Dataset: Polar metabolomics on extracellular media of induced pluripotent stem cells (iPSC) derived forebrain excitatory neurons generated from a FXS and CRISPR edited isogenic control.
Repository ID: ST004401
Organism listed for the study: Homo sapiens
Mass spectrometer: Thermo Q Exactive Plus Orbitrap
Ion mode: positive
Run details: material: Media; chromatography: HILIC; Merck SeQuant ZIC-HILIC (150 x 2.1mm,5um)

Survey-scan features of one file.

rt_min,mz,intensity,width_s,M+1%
8.18,147.092,6.8e4,49,-
8.18,94.048,6.8e4,35,-
8.18,239.096,5.9e4,11,-
8.18,171.109,5.8e4,13,-
8.18,133.097,5.7e4,13,-
8.20,115.088,1.6e5,37,-
8.20,94.062,1.6e5,14,-
8.20,339.059,1.4e5,27,-
8.20,118.091,1.2e5,114,-
8.20,195.113,9.9e4,40,-
8.20,172.097,9.8e4,70,-
8.20,120.091,9.7e4,98,-
8.20,167.118,9.1e4,47,-
8.20,185.100,8.5e4,16,-
8.20,256.129,7.7e4,22,-
8.20,392.046,7.2e4,14,-
8.20,170.129,7.1e4,22,-
8.20,240.142,6.0e4,122,-
8.23,138.103,4.5e5,33,-
8.23,182.092,2.9e5,42,-
8.23,212.104,2.8e5,65,16
8.23,167.090,1.6e5,19,-
8.23,368.063,1.5e5,16,-
8.23,151.087,1.2e5,118,-
8.23,135.092,1.1e5,36,-
8.23,179.118,1.0e5,45,-
8.23,99.092,9.8e4,63,-
8.23,274.139,9.5e4,26,-
8.23,121.084,7.0e4,20,-
8.23,544.117,6.5e4,7,-
8.23,173.129,6.0e4,48,-
8.23,349.093,5.6e4,9,-
8.25,104.107,5.3e5,53,-
8.25,390.045,5.0e5,16,-
8.25,142.123,3.4e5,16,-
8.25,200.041,3.1e5,19,-
8.25,82.053,2.9e5,52,-
8.25,355.097,2.1e5,13,-
8.25,194.033,1.9e5,22,-
8.25,179.056,1.7e5,19,-
8.25,150.103,1.7e5,29,-
8.25,181.028,1.4e5,16,-
8.25,566.099,1.3e5,13,-
8.25,164.071,1.2e5,23,-
8.25,165.102,1.2e5,53,-
8.25,123.092,1.2e5,29,-
8.25,184.079,1.2e5,20,-
8.25,569.111,1.2e5,16,-
8.25,124.024,9.5e4,10,-
8.25,756.106,9.1e4,14,-
8.25,405.021,8.1e4,19,-
8.25,602.132,7.9e4,16,-
8.25,181.097,7.5e4,62,-
8.25,148.076,7.4e4,29,-
8.25,149.082,6.7e4,11,-
8.25,127.058,6.4e4,35,-
8.25,215.094,6.0e4,10,-
8.25,115.050,4.8e4,19,-
8.27,391.042,4.9e5,17,-
8.27,111.069,3.8e5,14,-
8.27,154.098,2.9e5,27,-
8.27,153.102,1.6e5,45,-
8.27,156.139,1.3e5,39,-
8.27,757.102,1.2e5,13,-
8.27,254.021,1.2e5,20,-
8.27,755.106,1.1e5,17,-
8.27,118.082,1.1e5,29,-
8.27,96.064,1.0e5,33,-
8.27,393.040,9.7e4,11,-
8.27,411.128,9.2e4,16,-
8.27,236.081,8.5e4,19,-
8.27,199.986,8.4e4,22,-
8.27,282.108,7.2e4,24,-
8.27,333.115,7.0e4,14,-
8.27,239.149,6.8e4,9,-
8.27,199.108,6.4e4,11,-
8.27,189.113,5.2e4,27,-
8.27,110.109,4.5e4,16,-
8.30,413.213,3.9e5,13,17
8.30,253.023,3.4e5,33,-
8.30,204.087,2.4e5,30,-
8.30,165.051,1.8e5,14,-
8.30,435.194,1.2e5,10,-
8.30,405.199,1.1e5,34,-
8.30,200.067,1.1e5,30,-
8.30,144.993,9.9e4,32,-
8.30,184.046,5.7e4,10,-
8.30,110.083,5.4e4,13,-
8.30,371.058,5.1e4,16,-
8.30,181.986,4.8e4,13,-
8.32,209.033,4.5e5,36,-
8.32,202.097,4.1e5,30,-
8.32,369.061,3.5e5,27,-
8.32,401.060,2.4e5,42,27
8.32,156.058,2.1e5,20,-
8.32,110.075,1.9e5,55,-
8.32,211.029,1.8e5,35,-
8.32,186.076,1.6e5,14,-
8.32,255.018,1.2e5,36,-
8.32,178.097,1.1e5,33,-
